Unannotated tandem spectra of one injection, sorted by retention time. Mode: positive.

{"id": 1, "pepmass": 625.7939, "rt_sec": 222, "mzs": [393.973, 477.992, 540.006, 541.008, 622.029, 623.031, 624.033], "intensities": [3, 6, 12, 9, 53, 100, 18]}

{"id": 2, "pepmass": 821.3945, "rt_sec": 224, "mzs": [82.946, 203.052, 217.135, 221.129, 245.114, 246.113, 249.122, 251.135, 261.125, 262.126, 269.151, 279.135, 280.137, 287.157, 297.147, 315.156, 316.157, 346.175, 376.193, 392.175, 489.235, 490.238, 493.248, 494.244, 523.251, 547.263, 559.281, 595.822, 622.027, 644.002, 737.342, 738.350, 749.346, 767.366, 803.380, 821.399], "intensities": [4, 21, 6, 15, 100, 5, 13, 10, 19, 5, 9, 21, 7, 5, 9, 10, 9, 7, 4, 5, 32, 18, 15, 6, 11, 6, 5, 4, 6, 4, 18, 11, 11, 19, 8, 8]}

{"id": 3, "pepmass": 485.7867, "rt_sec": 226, "mzs": [140.068, 151.007, 152.008, 157.024, 169.017, 170.024, 175.121, 185.168, 187.028, 188.030, 205.039, 206.047, 244.089, 250.048, 263.058, 278.074, 281.070, 282.072, 283.072, 299.080, 300.084, 302.096, 358.130, 371.132, 401.289, 419.079], "intensities": [5, 66, 9, 12, 95, 6, 10, 8, 100, 5, 50, 4, 6, 5, 24, 5, 41, 37, 9, 49, 8, 5, 5, 9, 7, 5]}

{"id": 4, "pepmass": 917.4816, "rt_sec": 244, "mzs": [135.003, 198.122, 226.119, 249.124, 251.147, 279.138, 355.163, 356.163, 426.233, 454.228, 455.236, 504.241, 567.304, 568.301, 585.325, 586.324, 587.325, 603.274, 633.281, 634.292, 702.354, 714.348, 732.351, 733.368, 833.427, 834.447, 845.432, 846.450, 863.452, 864.458, 865.465, 881.476, 899.468, 900.501, 901.508, 917.489], "intensities": [5, 4, 34, 4, 4, 6, 39, 14, 7, 47, 14, 6, 7, 8, 100, 30, 8, 6, 14, 6, 7, 6, 15, 9, 9, 10, 5, 5, 25, 10, 6, 6, 17, 17, 8, 20]}

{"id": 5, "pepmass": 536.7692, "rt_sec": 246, "mzs": [112.076, 527.763, 528.266, 528.768, 529.268], "intensities": [12, 100, 57, 21, 5]}

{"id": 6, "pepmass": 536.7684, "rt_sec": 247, "mzs": [112.076, 461.743, 527.762, 528.265, 528.768, 529.268], "intensities": [6, 4, 100, 60, 22, 5]}

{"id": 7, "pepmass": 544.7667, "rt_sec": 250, "mzs": [109.100, 121.069, 128.071, 129.106, 145.049, 156.101, 161.132, 255.210, 429.176, 457.203, 457.707, 458.214, 470.234, 512.742, 527.751, 535.762, 536.263, 536.765, 537.268, 538.264, 544.765], "intensities": [3, 4, 4, 3, 4, 4, 11, 6, 3, 45, 21, 6, 3, 4, 3, 100, 83, 26, 8, 3, 7]}

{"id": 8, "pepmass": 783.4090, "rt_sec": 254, "mzs": [120.083, 136.075, 147.077, 217.135, 227.104, 235.144, 244.131, 245.132, 261.120, 263.138, 264.140, 337.232, 360.194, 530.284, 622.045, 644.014, 652.332, 652.841, 653.361, 783.404], "intensities": [6, 15, 19, 32, 7, 27, 100, 26, 10, 14, 11, 6, 11, 6, 6, 9, 12, 17, 6, 7]}

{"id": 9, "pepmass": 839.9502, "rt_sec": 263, "mzs": [86.098, 120.081, 136.076, 147.076, 185.166, 186.167, 213.160, 214.164, 217.134, 218.136, 227.105, 233.132, 244.129, 245.132, 246.134, 252.109, 261.126, 365.224, 376.220, 380.196, 388.180, 408.192, 530.288, 530.781, 592.346, 644.013, 652.336, 652.844, 653.339, 695.349, 733.870, 734.371, 734.881, 735.396, 816.437, 839.951], "intensities": [6, 4, 23, 14, 23, 4, 33, 4, 11, 4, 5, 6, 100, 14, 4, 4, 7, 4, 12, 5, 4, 5, 6, 5, 4, 5, 9, 14, 6, 4, 9, 7, 5, 4, 6, 8]}

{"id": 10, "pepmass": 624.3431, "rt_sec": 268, "mzs": [477.990, 540.006, 558.016, 622.029], "intensities": [4, 12, 4, 100]}

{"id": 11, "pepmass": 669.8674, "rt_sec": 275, "mzs": [86.097, 120.080, 126.055, 195.116, 217.131, 226.121, 245.131, 279.169, 327.164, 342.185, 355.163, 358.142, 360.187, 376.225, 454.232, 455.219, 473.276, 474.279, 622.028], "intensities": [16, 5, 9, 5, 5, 5, 7, 6, 5, 5, 13, 5, 5, 19, 10, 5, 100, 19, 67]}

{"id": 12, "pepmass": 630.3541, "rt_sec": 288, "mzs": [70.065, 110.073, 127.089, 142.088, 183.150, 187.107, 215.103, 229.155, 230.160, 251.150, 279.142, 358.203, 365.201, 458.185, 459.197, 494.235, 571.274, 607.339], "intensities": [9, 11, 4, 4, 7, 33, 10, 100, 12, 9, 5, 3, 4, 7, 4, 4, 5, 4]}

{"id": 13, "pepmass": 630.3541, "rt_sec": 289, "mzs": [70.067, 110.072, 169.098, 183.148, 187.108, 188.112, 215.102, 223.155, 229.155, 230.160, 244.096, 251.152, 344.145, 365.194, 376.198, 458.187, 494.238, 543.275, 571.270, 607.316], "intensities": [10, 12, 5, 4, 36, 4, 4, 5, 100, 8, 5, 8, 8, 5, 3, 8, 6, 3, 8, 4]}

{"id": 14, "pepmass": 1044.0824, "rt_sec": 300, "mzs": [135.001, 148.062, 209.094, 210.093, 245.113, 246.118, 296.201, 342.186, 355.159, 356.143, 373.172, 455.267, 456.262, 472.292, 486.275, 555.333, 583.329, 584.334, 638.352, 682.385, 685.545, 714.886, 715.385, 715.884, 810.417, 827.430, 828.435, 829.442, 853.965, 927.485, 936.555, 1032.614], "intensities": [8, 6, 4, 5, 100, 13, 7, 14, 9, 8, 6, 14, 5, 6, 7, 4, 30, 15, 10, 6, 6, 10, 7, 7, 5, 42, 16, 6, 5, 5, 6, 11]}

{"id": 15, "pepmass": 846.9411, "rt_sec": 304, "mzs": [70.065, 120.081, 217.133, 218.138, 245.114, 246.115, 358.134, 392.187, 489.233, 490.240, 503.789, 560.269], "intensities": [4, 5, 7, 3, 100, 11, 3, 3, 13, 4, 3, 8]}

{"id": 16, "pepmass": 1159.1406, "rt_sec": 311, "mzs": [70.066, 135.001, 199.107, 227.102, 228.101, 249.131, 326.172, 327.171, 342.182, 409.249, 455.266, 472.300, 475.224, 476.224, 477.225, 537.296, 555.331, 556.317, 583.327, 584.329, 603.276, 638.354, 682.392, 809.418, 865.474, 866.470, 908.478, 909.490, 933.536, 1032.609, 1033.621, 1034.598, 1057.540, 1058.537, 1059.553, 1156.598], "intensities": [5, 5, 10, 53, 5, 11, 34, 6, 8, 5, 11, 7, 100, 14, 11, 5, 6, 5, 39, 7, 11, 10, 5, 10, 15, 8, 8, 5, 7, 20, 7, 5, 67, 39, 11, 8]}

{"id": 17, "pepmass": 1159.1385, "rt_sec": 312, "mzs": [135.002, 199.110, 217.139, 227.102, 249.129, 308.202, 326.172, 327.172, 342.186, 455.268, 472.290, 475.222, 476.228, 477.224, 486.270, 583.324, 584.334, 585.270, 603.290, 604.287, 638.350, 639.370, 682.385, 764.432, 809.421, 810.421, 835.490, 865.466, 866.479, 908.475, 1032.607, 1033.613, 1057.538, 1058.538, 1059.536, 1156.597], "intensities": [5, 10, 5, 31, 6, 10, 35, 7, 9, 15, 6, 100, 21, 8, 5, 44, 11, 7, 5, 4, 18, 5, 6, 5, 6, 7, 5, 12, 8, 5, 15, 8, 47, 34, 7, 6]}

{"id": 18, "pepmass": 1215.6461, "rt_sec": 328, "mzs": [120.080, 169.098, 217.131, 226.120, 245.114, 246.119, 316.164, 355.159, 392.184, 415.228, 426.235, 454.225, 489.236, 490.240, 560.270, 561.288, 625.330, 659.335, 886.469, 971.031, 1093.590, 1109.571, 1130.602, 1215.658], "intensities": [4, 5, 6, 10, 100, 13, 4, 10, 8, 4, 4, 5, 49, 13, 35, 6, 4, 6, 4, 4, 4, 6, 5, 18]}

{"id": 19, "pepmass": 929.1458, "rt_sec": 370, "mzs": [308.126, 309.130, 644.005], "intensities": [100, 26, 13]}

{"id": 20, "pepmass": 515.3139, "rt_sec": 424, "mzs": [86.060, 86.098, 104.107, 146.982, 176.995, 184.075, 313.274, 415.225, 459.247, 460.251, 513.358], "intensities": [4, 4, 34, 19, 3, 10, 23, 4, 100, 18, 4]}

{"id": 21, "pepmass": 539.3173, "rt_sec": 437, "mzs": [104.107, 451.375, 485.266, 495.350, 537.337, 539.318], "intensities": [4, 5, 6, 9, 100, 32]}

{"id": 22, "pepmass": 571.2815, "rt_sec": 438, "mzs": [86.097, 104.108, 135.003, 184.074, 192.102, 201.055, 258.108, 310.144, 336.158, 338.143, 345.113, 373.108, 401.104, 458.192, 486.192, 554.355, 555.367], "intensities": [6, 35, 8, 100, 7, 10, 5, 6, 5, 12, 8, 12, 5, 9, 23, 7, 5]}

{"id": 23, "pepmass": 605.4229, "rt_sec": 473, "mzs": [139.074, 184.074, 603.358, 605.424], "intensities": [3, 17, 3, 100]}

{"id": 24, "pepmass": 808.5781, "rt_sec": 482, "mzs": [123.081, 124.999, 146.983, 184.073, 185.076, 237.111, 625.526, 626.524, 690.467, 749.504, 750.503, 772.547, 790.555, 808.577], "intensities": [4, 7, 13, 100, 5, 5, 7, 8, 5, 8, 5, 4, 5, 20]}

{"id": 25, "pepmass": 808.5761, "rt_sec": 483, "mzs": [86.096, 104.107, 146.982, 184.074, 185.078, 207.999, 603.531, 625.513, 626.529, 650.444, 749.510, 750.519, 773.557, 790.567, 808.581], "intensities": [5, 5, 17, 100, 7, 6, 8, 10, 5, 4, 11, 6, 5, 4, 29]}

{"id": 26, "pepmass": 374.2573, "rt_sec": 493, "mzs": [81.069, 93.071, 95.086, 109.102, 112.992, 119.084, 131.001, 149.012, 167.025, 197.119, 206.125, 223.050, 243.143, 263.237, 319.195, 320.197, 321.200, 337.205, 337.270, 338.207, 355.218, 374.257], "intensities": [7, 4, 10, 3, 4, 4, 57, 16, 8, 16, 7, 5, 4, 6, 60, 12, 5, 100, 4, 20, 9, 5]}

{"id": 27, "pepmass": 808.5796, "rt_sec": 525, "mzs": [86.098, 146.983, 184.074, 185.079, 207.998, 603.554, 604.535, 623.505, 625.521, 626.519, 627.519, 628.532, 747.512, 749.513, 750.520, 806.515, 806.559, 808.581], "intensities": [7, 26, 100, 7, 14, 4, 8, 7, 34, 13, 5, 4, 4, 28, 18, 4, 6, 34]}

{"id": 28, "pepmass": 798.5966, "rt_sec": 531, "mzs": [107.084, 184.074, 185.077, 195.008, 198.976, 657.586, 658.582, 795.510, 796.504], "intensities": [3, 100, 3, 3, 4, 27, 14, 8, 6]}

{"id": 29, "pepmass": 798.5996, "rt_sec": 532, "mzs": [109.100, 184.074, 185.077, 195.007, 198.973, 335.256, 657.584, 658.584, 659.578, 795.516, 796.511], "intensities": [3, 100, 5, 4, 7, 5, 38, 14, 4, 10, 6]}

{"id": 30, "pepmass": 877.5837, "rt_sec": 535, "mzs": [146.982, 184.075, 254.148, 283.006, 286.995, 749.514, 808.577, 877.584], "intensities": [7, 6, 3, 3, 2, 4, 4, 100]}

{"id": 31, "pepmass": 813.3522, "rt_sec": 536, "mzs": [146.982, 151.000, 184.074, 185.076, 257.025, 267.268, 309.279, 341.305, 342.315, 347.292, 383.318, 405.294, 409.292, 437.290, 438.292, 459.272, 460.274, 477.283, 478.287, 519.291, 520.298, 579.313, 580.320, 627.527, 629.556, 809.593, 810.596, 811.605, 813.351], "intensities": [7, 49, 100, 9, 18, 3, 5, 13, 4, 8, 10, 4, 5, 26, 5, 42, 11, 44, 13, 22, 9, 48, 18, 3, 3, 3, 7, 3, 47]}

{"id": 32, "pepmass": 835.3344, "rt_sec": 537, "mzs": [104.990, 146.983, 184.074, 207.999, 279.004, 293.130, 575.502, 576.497, 577.523, 578.527, 601.296, 602.299, 619.304, 649.512, 651.524, 745.468, 833.559, 835.332], "intensities": [5, 9, 22, 3, 5, 3, 5, 3, 13, 4, 6, 4, 4, 3, 3, 3, 100, 5]}

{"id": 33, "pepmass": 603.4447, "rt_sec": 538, "mzs": [601.390, 603.444], "intensities": [5, 100]}

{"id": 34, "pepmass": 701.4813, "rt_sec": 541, "mzs": [158.964, 184.074, 226.950, 701.480], "intensities": [4, 14, 4, 100]}

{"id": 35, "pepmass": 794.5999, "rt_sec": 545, "mzs": [146.983, 184.073, 185.080, 195.002, 198.977, 605.554, 606.557, 657.581, 658.585, 731.516, 732.505, 791.569], "intensities": [8, 100, 9, 4, 10, 4, 6, 37, 12, 3, 6, 10]}

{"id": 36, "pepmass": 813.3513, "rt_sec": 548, "mzs": [146.980, 151.000, 184.073, 185.076, 207.998, 257.026, 341.309, 383.321, 437.290, 459.272, 460.277, 477.280, 478.285, 519.292, 547.082, 579.317, 580.321, 629.547, 809.582, 810.599, 813.350], "intensities": [4, 19, 100, 7, 7, 7, 6, 4, 12, 21, 7, 13, 6, 18, 4, 25, 7, 4, 4, 5, 67]}

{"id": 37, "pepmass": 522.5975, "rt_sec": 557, "mzs": [184.074, 481.244, 520.365, 522.597], "intensities": [14, 9, 4, 100]}

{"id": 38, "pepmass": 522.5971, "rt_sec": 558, "mzs": [184.074, 481.243, 522.598], "intensities": [12, 6, 100]}

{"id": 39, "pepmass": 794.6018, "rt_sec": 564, "mzs": [86.099, 124.999, 146.985, 184.073, 185.076, 195.001, 198.975, 606.555, 657.580, 658.584, 723.499, 792.592, 794.604], "intensities": [3, 4, 5, 100, 8, 5, 8, 4, 36, 9, 3, 6, 9]}

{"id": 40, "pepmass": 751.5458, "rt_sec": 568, "mzs": [97.100, 109.103, 184.074, 185.078, 239.239, 313.275, 363.289, 577.518, 579.534, 580.541, 581.549, 607.554, 747.523, 748.524, 749.531], "intensities": [7, 8, 100, 8, 6, 8, 8, 9, 45, 27, 5, 14, 6, 13, 6]}

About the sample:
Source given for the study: food metagenome
Instrument: maXis
Extract: ethanol
Material: food and beverage
Method: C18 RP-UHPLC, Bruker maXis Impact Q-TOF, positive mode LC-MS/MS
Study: Global Foodomics dataset 3500
Tags: food
